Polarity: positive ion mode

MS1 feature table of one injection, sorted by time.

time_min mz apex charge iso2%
10.59 705.846 2.2e1 - -
10.59 243.214 2.0e1 - -
10.59 100.015 1.2e1 - -
10.60 367.650 2.8e1 - -
10.60 704.329 2.3e1 - -
10.60 733.309 2.0e1 - -
10.60 728.291 1.9e1 - -
10.60 366.658 8.1e0 - -
10.60 703.820 6.1e0 - -
10.60 497.316 4.1e1 - -
10.60 515.334 3.3e1 - -
10.60 102.091 1.2e1 - -
10.61 145.951 1.4e1 - -
10.61 130.007 9.1e0 - -
10.61 113.017 9.1e0 - -
10.62 101.512 1.3e1 - -
10.63 115.968 2.6e1 - -
10.63 112.521 1.2e1 - -
10.64 182.989 2.8e1 - -
10.65 110.020 4.3e1 - -
10.65 577.287 2.8e1 - -
10.65 325.112 7.1e0 - -
10.68 144.983 1.0e1 - -
10.69 184.990 2.4e1 - -
10.69 140.994 1.7e1 - -
10.69 112.516 1.3e1 - -
10.70 139.991 3.5e1 - -
10.70 241.893 2.4e1 - -
10.71 154.998 3.0e1 - -
10.71 142.964 1.5e1 - -
10.72 101.074 1.3e1 - -
10.72 130.012 1.0e1 - -
10.72 101.512 9.1e0 - -
10.73 243.886 1.3e1 - -
10.74 186.960 3.6e1 - -
10.75 100.510 4.2e1 - -
10.75 182.979 2.9e1 - -
10.75 111.984 1.8e1 - -
10.76 184.985 2.0e1 - -
10.77 100.014 2.0e1 - -
10.78 201.013 3.1e1 - -
10.78 185.988 1.9e1 - -
10.79 102.095 1.5e1 - -
10.79 112.968 1.1e1 - -
10.82 158.010 1.6e1 - -
10.82 112.522 1.3e1 - -
10.83 303.897 9.1e0 - -
10.84 130.968 2.4e1 - -
10.84 140.998 2.3e1 - -
10.84 243.890 1.5e1 - -
10.85 111.523 2.5e1 - -
10.85 125.963 8.1e0 - -
10.87 184.990 2.9e1 - -
10.87 241.889 2.5e1 - -
10.88 143.964 3.0e1 - -
10.88 201.009 2.1e1 - -
10.89 128.952 2.6e1 - -
10.91 154.994 3.1e1 - -
10.91 156.987 1.4e1 - -
10.92 139.993 3.6e1 - -
10.92 130.969 2.6e1 - -
10.92 114.971 1.2e1 - -
10.92 145.930 8.1e0 - -
10.92 110.523 8.1e0 - -
10.93 112.965 1.2e1 - -
10.93 117.962 1.0e1 - -
10.95 201.013 1.7e1 - -
10.96 111.972 9.6e0 - -
10.97 351.150 1.9e1 - -
10.97 101.010 7.1e0 - -
10.98 259.203 8.8e0 - -
10.98 139.988 5.2e1 - -
10.98 115.968 2.5e1 - -
10.98 185.987 1.0e1 - -
10.99 258.905 1.0e1 - -
11.00 158.009 1.3e1 - -
11.00 102.133 7.1e0 - -
11.03 155.003 2.6e1 - -
11.03 112.519 2.0e1 - -
11.03 101.072 1.4e1 - -
11.04 112.967 1.7e1 - -
11.04 432.881 8.1e0 - -
11.06 165.985 1.0e1 - -
11.06 282.912 8.1e0 - -
11.07 368.159 1.2e1 - -
11.08 182.982 3.5e1 - -
11.08 241.886 2.1e1 - -
11.08 732.311 1.2e1 - -
11.09 185.989 1.4e1 - -
11.09 140.995 1.6e1 - -
11.10 303.881 7.1e0 - -
11.11 201.011 2.0e1 - -
11.12 155.004 2.7e1 - -
11.12 169.984 1.0e1 - -
11.13 101.013 8.1e0 - -
11.14 184.988 2.6e1 - -
11.14 113.020 1.9e1 - -
11.14 159.967 8.5e0 - -
11.15 114.972 1.1e1 - -
11.15 128.954 3.0e1 - -
11.15 101.073 1.1e1 - -
11.15 243.892 1.1e1 - -
11.16 258.898 1.3e1 - -
11.17 559.175 4.2e1 - -
11.17 527.251 3.5e1 - -
11.17 130.010 1.0e1 - -
11.17 776.435 8.7e0 - -
11.18 563.187 1.8e1 - -
11.18 469.134 1.7e1 - -
11.19 558.170 3.7e1 - -
11.19 243.882 1.1e1 - -
11.20 101.067 9.1e0 - -
11.20 982.550 1.7e1 - -
11.20 102.022 6.8e0 - -
11.21 143.965 2.9e1 - -
11.21 128.957 2.7e1 - -
11.21 366.381 1.2e1 - -
11.22 480.312 4.0e1 - -
11.22 102.092 1.8e1 - -
11.22 111.980 1.5e1 - -
11.22 114.975 8.6e0 - -
11.23 184.989 3.0e1 - -
11.23 182.986 2.8e1 - -
11.23 532.208 1.2e1 - -
11.24 115.965 2.2e1 - -
11.26 452.242 5.1e1 - -
11.26 412.213 3.5e1 - -
11.26 547.307 1.8e1 - -
11.26 622.271 9.1e0 - -
11.27 145.954 2.0e1 - -
11.27 620.280 1.8e1 - -
11.27 100.011 1.3e1 - -
11.27 101.513 9.1e0 - -
11.28 143.960 3.2e1 - -
11.28 240.102 3.1e1 - -
11.28 542.337 2.3e1 - -
11.28 548.796 7.1e0 - -
11.29 110.020 4.4e1 - -
11.29 453.255 1.4e1 - -
11.29 101.010 8.1e0 - -
11.30 117.961 1.9e1 - -
11.30 159.970 1.0e1 - -
11.31 130.967 1.7e1 - -
11.31 102.037 8.1e0 - -
11.32 182.983 2.5e1 - -
11.32 149.019 7.3e0 - -
11.33 636.216 1.9e1 - -
11.33 145.954 9.9e0 - -
11.34 632.202 4.7e1 - -
11.34 102.097 9.8e0 - -
11.35 562.277 2.5e1 - -
11.35 603.259 9.1e0 - -
11.36 537.311 4.1e1 - -
11.36 596.320 3.2e1 1 -
11.36 243.223 1.5e1 - -
11.37 532.357 4.2e1 1 -
11.37 335.269 3.1e1 - -
11.37 498.324 3.0e1 - -
11.37 113.016 1.5e1 - -
11.37 286.123 1.1e1 - -
11.37 223.990 7.1e0 - -
11.38 102.030 6.1e0 - -
11.42 111.523 2.6e1 - -
11.42 158.005 2.0e1 - -
11.42 171.998 7.1e0 - -
11.42 112.965 1.7e1 - -
11.42 145.958 1.2e1 - -
11.43 143.967 2.3e1 - -
11.46 163.993 7.1e0 - -
11.47 241.891 2.8e1 - -
11.48 223.993 1.0e1 - -
11.48 159.974 9.1e0 - -
11.48 111.520 3.1e1 - -
11.48 471.148 7.4e0 - -
11.49 184.989 2.8e1 - -
11.49 112.518 1.8e1 - -
11.50 155.006 2.5e1 - -
11.51 619.260 1.7e1 - -
11.51 117.955 1.0e1 - -
11.52 413.225 7.1e0 - -
11.53 156.993 1.1e1 - -
11.53 259.205 1.0e1 - -
11.53 333.253 5.1e1 - -
11.53 505.264 2.7e1 - -
11.53 452.246 2.6e1 - -
11.54 469.244 3.5e1 - -
11.54 560.195 2.1e1 - -
11.55 471.257 1.5e1 - -
11.55 157.000 9.1e0 - -
11.56 130.967 2.3e1 - -
11.59 102.095 1.2e1 - -
11.61 261.225 4.6e1 - -
11.61 115.969 2.4e1 - -
11.61 165.989 1.1e1 - -
11.63 140.997 2.3e1 - -
11.63 158.004 2.0e1 - -
11.63 159.972 1.4e1 - -
11.64 171.991 7.4e0 - -
11.65 113.018 1.9e1 - -
11.65 125.970 9.1e0 - -
